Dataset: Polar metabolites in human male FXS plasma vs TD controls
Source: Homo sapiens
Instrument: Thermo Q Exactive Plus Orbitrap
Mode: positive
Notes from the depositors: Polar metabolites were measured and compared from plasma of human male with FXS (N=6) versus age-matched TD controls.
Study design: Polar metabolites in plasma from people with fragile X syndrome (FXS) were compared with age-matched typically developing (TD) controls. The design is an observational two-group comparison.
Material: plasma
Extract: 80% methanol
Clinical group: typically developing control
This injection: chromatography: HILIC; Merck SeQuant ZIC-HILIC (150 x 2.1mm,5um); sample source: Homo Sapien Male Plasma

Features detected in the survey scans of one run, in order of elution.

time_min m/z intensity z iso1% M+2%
2.00 107.086 1.8e5 - - -
2.00 281.101 1.6e5 - - -
2.00 500.394 1.5e5 - - -
2.00 147.080 1.4e5 - - -
2.00 800.614 1.3e5 - - -
2.00 135.080 9.7e4 - - -
2.02 316.211 4.3e5 - - -
2.02 228.195 4.1e5 - - -
2.02 249.184 4.0e5 - - -
2.02 209.059 2.4e5 - - -
2.02 258.115 2.3e5 - - -
2.02 232.136 2.2e5 - - -
2.02 796.524 1.9e5 - - -
2.02 111.081 1.7e5 - - -
2.02 211.133 1.5e5 - - -
2.02 115.075 1.3e5 - - -
2.02 419.315 1.3e5 - - -
2.02 715.574 1.2e5 - - -
2.02 369.169 1.2e5 - - -
2.02 455.336 8.2e4 - - -
2.05 689.558 5.0e5 1 48 -
2.05 288.253 3.9e5 - - -
2.05 673.527 3.0e5 - - -
2.05 255.159 2.0e5 - - -
2.05 727.574 1.6e5 - - -
2.05 121.101 1.6e5 - - -
2.05 99.044 1.5e5 - - -
2.05 507.366 1.4e5 - - -
2.05 77.951 1.3e5 - - -
2.05 267.195 1.3e5 - - -
2.07 785.649 4.3e5 - - -
2.07 442.160 3.8e5 - - -
2.07 183.078 3.4e5 - - -
2.07 401.159 2.7e5 - - -
2.07 283.117 2.1e5 - - -
2.07 369.351 2.1e5 - - -
2.07 747.606 1.7e5 - - -
2.07 172.169 1.5e5 - - -
2.07 403.174 1.5e5 - - -
2.07 572.334 1.4e5 - - -
2.07 790.618 1.3e5 - - -
2.07 137.096 1.3e5 - - -
2.07 78.286 1.1e5 - - -
2.09 518.493 4.9e5 - - -
2.09 98.984 3.9e5 - - -
2.09 218.121 2.9e5 - - -
2.09 78.174 2.3e5 - - -
2.09 571.358 1.8e5 - - -
2.09 546.524 1.7e5 - - -
2.09 717.589 1.6e5 - - -
2.09 647.511 1.4e5 - - -
2.09 167.106 1.2e5 - - -
2.09 492.477 1.2e5 - - -
2.09 165.091 8.8e4 - - -
2.12 550.386 3.5e5 1 38 -
2.12 284.128 1.9e5 - - -
2.12 538.386 1.9e5 - - -
2.12 809.650 1.1e5 - - -
2.12 592.469 1.0e5 - - -
2.14 548.371 3.3e5 1 35 -
2.14 428.373 2.6e5 - - -
2.14 97.065 2.5e5 - - -
2.14 480.308 2.4e5 - - -
2.14 552.402 1.9e5 - - -
2.14 218.154 1.5e5 - - -
2.14 113.060 1.5e5 - - -
2.14 494.360 1.5e5 - - -
2.14 141.091 1.2e5 - - -
2.14 269.100 9.5e4 - - -
2.16 570.355 4.9e5 - - -
2.16 125.000 4.8e5 - - -
2.16 757.620 2.8e5 - - -
2.16 732.607 2.0e5 - - -
2.16 562.326 2.0e5 - - -
2.16 344.254 1.8e5 - - -
2.16 560.310 1.7e5 - - -
2.16 536.370 1.6e5 - - -
2.16 799.667 1.4e5 - - -
2.16 101.060 1.3e5 - - -
2.16 500.276 1.3e5 - - -
2.16 84.620 1.3e5 - - -
2.16 815.693 1.1e5 - - -
2.19 400.341 4.6e5 1 38 -
2.19 123.080 4.0e5 - - -
2.19 787.663 2.1e5 1 53 -
2.19 782.600 1.8e5 - - -
2.19 211.180 1.8e5 - - -
2.19 140.011 1.5e5 - - -
2.19 438.298 1.4e5 - - -
2.19 608.385 1.4e5 - - -
2.19 130.084 1.0e5 - - -
2.19 212.090 9.4e4 - - -
2.19 496.694 8.9e4 - - -
2.21 124.084 3.4e5 - - -
2.21 185.076 1.4e5 - - -
2.21 170.154 1.4e5 - - -
2.21 598.316 1.1e5 - - -
2.21 168.065 1.1e5 - - -
2.21 628.602 1.0e5 - - -
2.24 476.306 4.8e5 - - -
2.24 991.670 2.9e5 1 64 -
2.24 814.685 2.8e5 - - -
2.24 360.201 2.3e5 - - -
2.24 564.357 2.3e5 - - -
2.24 786.657 2.0e5 - - -
2.24 371.326 1.5e5 - - -
2.24 392.279 1.4e5 - - -
2.24 372.310 1.4e5 - - -
2.24 188.164 1.1e5 - - -
2.26 478.328 2.9e5 - - -
2.26 558.295 2.8e5 1 33 -
2.26 230.247 2.5e5 - - -
2.26 759.632 1.6e5 - - -
2.28 583.254 3.0e5 - - -
2.28 574.317 3.0e5 1 39 -
2.28 304.248 2.7e5 - - -
2.28 464.217 2.1e5 - - -
2.28 274.273 2.0e5 - - -
2.28 302.138 1.9e5 - - -
2.28 272.258 1.8e5 - - -
2.28 454.328 1.5e5 - - -
2.28 448.305 1.1e5 - - -
2.28 198.185 1.1e5 - - -
2.28 208.169 7.6e4 - - -
2.31 490.207 4.5e5 1 24 -
2.31 450.321 3.4e5 1 26 -
2.31 540.365 2.3e5 - - -
2.31 366.263 1.8e5 - - -
2.31 190.089 1.7e5 - - -
2.31 301.285 1.5e5 - - -
2.31 279.170 9.1e4 - - -
2.31 169.133 8.4e4 - - -
2.33 414.300 5.1e5 1 32 -
2.33 432.310 4.5e5 1 35 -
2.33 584.261 3.2e5 - - -
2.33 417.154 2.9e5 - - -
2.33 633.254 2.5e5 - - -
2.33 165.031 1.8e5 - - -
2.33 595.348 1.2e5 - - -
2.33 240.232 1.1e5 - - -
2.33 546.488 6.8e4 - - -
2.35 327.201 2.7e5 - - -
2.35 287.232 2.6e5 - - -
2.35 234.133 1.1e5 - - -
2.35 538.350 9.8e4 - - -
2.35 536.334 8.0e4 - - -
2.35 172.133 7.9e4 - - -
2.38 340.248 5.0e5 - - -
2.38 174.149 4.1e5 - - -
2.38 245.186 2.9e5 - - -
2.38 478.208 2.5e5 - - -
2.38 458.347 2.1e5 - - -
2.38 535.298 1.9e5 - - -
2.38 212.164 1.7e5 - - -
2.38 166.050 1.5e5 - - -
2.38 271.165 1.5e5 - - -
2.38 352.165 1.3e5 - - -
2.38 205.097 1.2e5 - - -
2.38 547.159 1.1e5 - - -
2.38 244.227 1.1e5 - - -
2.38 383.217 1.0e5 - - -
2.38 163.111 7.2e4 - - -
2.38 81.070 6.3e4 - - -
2.40 526.264 5.2e5 - - -
2.40 300.201 4.7e5 - - -
2.40 221.169 3.1e5 2 30 -
2.40 386.289 2.9e5 - - -
2.40 453.343 2.8e5 - - -
2.40 306.263 2.3e5 - - -
2.40 384.274 1.8e5 - - -
2.40 180.102 1.7e5 - - -
2.40 176.074 1.5e5 - - -
2.40 313.175 1.1e5 - - -
2.40 257.149 8.5e4 - - -
2.43 195.088 4.5e5 - - -
2.43 380.255 4.4e5 - - -
2.43 358.258 4.3e5 - - -
2.43 194.081 3.9e5 - - -
2.43 338.232 3.4e5 - - -
2.43 601.265 3.4e5 1 38 -
2.43 163.123 3.2e5 - - -
2.43 202.086 3.1e5 - - -
2.43 466.315 2.3e5 - - -
2.43 360.274 2.1e5 - - -
2.43 192.159 1.8e5 - - -
2.43 231.170 1.6e5 - - -
2.43 378.240 1.6e5 - - -
2.43 220.060 1.3e5 - - -
2.43 301.118 1.3e5 - - -
2.43 133.086 1.2e5 - - -
2.43 209.117 1.1e5 - - -
2.43 158.117 1.1e5 - - -
2.43 522.179 1.0e5 - - -
2.43 400.244 9.6e4 - - -
2.43 443.232 9.4e4 - - -
2.43 209.128 8.5e4 - - -
2.43 330.227 7.9e4 - - -
2.43 111.081 6.7e4 - - -
2.43 366.336 6.2e4 - - -
2.45 300.216 5.1e5 - - -
2.45 454.206 2.4e5 - - -
2.45 331.165 1.9e5 - - -
2.45 402.212 1.9e5 - - -
2.45 617.260 1.8e5 - - -
2.45 340.259 1.8e5 - - -
2.45 210.112 1.3e5 - - -
2.45 256.175 1.2e5 - - -
2.45 251.127 1.1e5 - - -
2.45 128.107 1.1e5 - - -
2.45 140.070 7.9e4 - - -
2.45 111.044 7.2e4 - - -
2.47 126.091 5.2e5 - - -
2.47 125.107 2.5e5 - - -
2.47 630.617 1.2e5 - - -
2.47 189.113 9.0e4 - - -
2.47 208.023 6.1e4 - - -
2.50 358.207 1.0e5 - - -
2.50 269.100 9.4e4 - - -
2.50 217.999 8.9e4 - - -
2.52 204.138 2.4e5 - - -
2.52 156.113 1.4e5 - - -
2.52 143.118 1.3e5 - - -
2.52 96.081 9.3e4 - - -
2.52 250.987 9.2e4 - - -
2.52 249.144 9.1e4 - - -
2.52 118.082 8.7e4 - - -
2.52 243.134 6.4e4 - - -
2.54 192.138 3.7e5 - - -
2.54 155.118 1.9e5 - - -
2.54 227.175 1.7e5 - - -
2.54 272.185 1.5e5 - - -
2.54 105.074 1.2e5 - - -
2.54 196.126 1.0e5 - - -
2.54 278.247 9.4e4 - - -
2.54 154.086 9.2e4 - - -
2.54 140.070 8.3e4 - - -
2.54 104.111 7.2e4 - - -
2.54 208.133 6.8e4 - - -
2.57 178.114 1.3e5 - - -
2.57 216.066 8.5e4 - - -
2.57 274.201 8.1e4 - - -
2.57 316.189 7.4e4 - - -
2.57 193.154 7.2e4 - - -
2.57 85.040 5.4e4 - - -
2.57 252.048 5.4e4 - - -
2.59 212.118 3.7e5 - - -
2.59 181.026 1.1e5 - - -
2.59 190.053 7.0e4 - - -
2.59 122.085 6.8e4 - - -
2.59 103.087 6.6e4 - - -
2.59 519.496 5.6e4 - - -
2.62 239.248 5.8e4 - - -
2.62 121.076 5.2e4 - - -
2.62 206.129 5.0e4 - - -
2.62 365.105 4.7e4 - - -
2.64 163.112 8.3e4 - - -
2.64 245.149 7.3e4 - - -
2.64 182.165 6.0e4 - - -
2.64 277.094 4.9e4 - - -
2.66 207.965 9.6e4 - - -
2.66 118.090 9.0e4 - - -
2.66 156.102 7.2e4 - - -
2.66 122.085 7.1e4 - - -
2.69 169.097 2.3e5 - - -
2.69 173.128 9.7e4 - - -
2.69 255.243 7.9e4 - - -
2.69 187.144 6.5e4 - - -
2.69 72.045 6.5e4 - - -
2.69 111.044 6.3e4 - - -
2.69 277.068 6.2e4 - - -
2.69 129.055 6.2e4 - - -
2.71 178.114 1.4e5 - - -
2.71 120.091 7.5e4 - - -
2.71 150.112 6.1e4 - - -
2.71 164.118 5.1e4 - - -
2.71 100.051 4.8e4 - - -
2.71 109.101 4.7e4 - - -
2.74 138.091 2.4e5 - - -
2.74 628.602 5.7e4 - - -
2.76 179.119 9.9e4 - - -
2.76 118.090 9.0e4 - - -
2.76 127.039 5.1e4 - - -
2.76 547.491 4.9e4 - - -
2.78 89.060 1.5e5 - - -
2.78 199.096 8.1e4 - - -
2.78 214.099 7.6e4 - - -
2.78 255.155 6.8e4 - - -
2.78 175.108 5.5e4 - - -
2.78 211.144 5.0e4 - - -
2.78 215.157 5.0e4 - - -
2.78 139.098 4.8e4 - - -
2.81 149.128 1.1e5 - - -
2.81 119.085 9.0e4 - - -
2.81 131.081 8.9e4 - - -
2.81 794.604 6.4e4 - - -
2.81 204.123 6.2e4 - - -
2.81 145.108 6.1e4 - - -
2.83 260.185 3.8e5 1 18 -
2.83 104.111 6.0e4 - - -
2.83 97.040 5.8e4 - - -
2.83 663.452 5.6e4 - - -
2.86 206.139 8.4e4 - - -
2.86 168.123 8.0e4 - - -
2.86 140.068 7.8e4 - - -
2.86 193.154 5.7e4 - - -
2.88 232.040 2.4e5 - - -
2.88 178.114 1.8e5 - - -
2.88 251.102 1.0e5 - - -
2.88 381.079 6.6e4 - - -
2.88 174.055 6.5e4 - - -
2.88 128.090 6.2e4 - - -
2.90 179.119 9.2e4 - - -
2.90 221.016 9.0e4 - - -
2.90 333.168 8.9e4 - - -
2.90 196.108 7.5e4 - - -
2.90 261.087 7.4e4 - - -
2.90 284.196 5.6e4 - - -
2.90 193.002 5.1e4 - - -
2.93 171.185 1.7e5 - - -
2.93 230.149 9.8e4 - - -
2.93 89.071 8.1e4 - - -
2.93 316.189 6.8e4 - - -
2.93 119.060 6.2e4 - - -
2.93 175.086 5.8e4 - - -
2.93 428.275 5.4e4 - - -
2.93 388.253 4.7e4 - - -
2.95 163.086 1.2e5 - - -
2.95 135.055 1.0e5 - - -
2.95 122.086 6.8e4 - - -
2.95 123.079 6.2e4 - - -
2.95 123.067 5.1e4 - - -
2.95 136.067 5.0e4 - - -
2.95 177.113 4.7e4 - - -
2.95 280.121 4.7e4 - - -
2.95 238.199 4.4e4 - - -
2.98 181.061 2.9e5 - - -
2.98 168.076 6.5e4 - - -
2.98 105.034 6.0e4 - - -
3.00 277.061 3.7e5 - - -
3.00 127.050 1.8e5 - - -
3.00 179.119 1.4e5 - - -
3.00 223.107 8.9e4 - - -
3.00 248.091 7.6e4 - - -
3.00 220.040 7.6e4 - - -
3.00 157.061 6.1e4 - - -
3.00 369.351 6.0e4 - - -
3.00 166.040 5.3e4 - - -
3.05 180.065 6.8e4 - - -
3.05 208.154 6.7e4 - - -
3.05 182.081 5.6e4 - - -
3.05 135.092 4.6e4 - - -
3.07 284.331 1.1e5 - - -
3.07 118.083 1.1e5 - - -
3.07 165.066 7.5e4 - - -
3.07 258.170 6.7e4 - - -
3.07 402.212 5.2e4 - - -
3.07 223.074 4.5e4 - - -
3.10 190.050 4.7e5 1 11 -
3.10 130.050 3.2e5 - - -
3.10 128.126 1.7e5 - - -
3.10 216.066 9.1e4 - - -
3.10 303.074 8.3e4 - - -
3.10 174.112 7.6e4 - - -
3.10 117.066 6.6e4 - - -
3.10 178.143 6.5e4 - - -
3.10 136.056 5.1e4 - - -
3.10 228.134 4.9e4 - - -
3.12 150.128 2.1e5 - - -
3.12 550.628 8.1e4 - - -
3.12 146.060 5.6e4 - - -
3.12 234.185 5.6e4 - - -
3.12 170.092 5.5e4 - - -
3.14 152.070 1.8e5 - - -
3.14 99.056 1.5e5 - - -
3.14 176.070 8.2e4 - - -
3.14 136.076 7.5e4 - - -
3.14 208.022 7.0e4 - - -
3.14 200.092 5.9e4 - - -
3.14 207.088 5.4e4 - - -
3.17 287.100 4.4e5 1 14 -
3.17 198.079 2.7e5 - - -
3.17 546.487 1.3e5 - - -
3.17 178.110 1.0e5 - - -
3.17 242.284 7.2e4 - - -
3.17 179.092 6.6e4 - - -
3.17 202.143 6.6e4 - - -
3.17 159.149 6.2e4 - - -
3.17 205.097 6.2e4 - - -
3.17 205.133 5.4e4 - - -
3.17 82.066 5.1e4 - - -
3.17 94.930 4.6e4 - - -
3.19 178.114 2.5e5 - - -
3.22 247.107 1.1e5 - - -
3.22 178.146 9.8e4 - - -
3.22 314.180 7.9e4 - - -
3.22 178.107 7.3e4 - - -
3.22 137.107 6.4e4 - - -
3.22 160.061 5.7e4 - - -
3.22 548.539 4.4e4 - - -
3.24 177.066 3.9e5 - - -
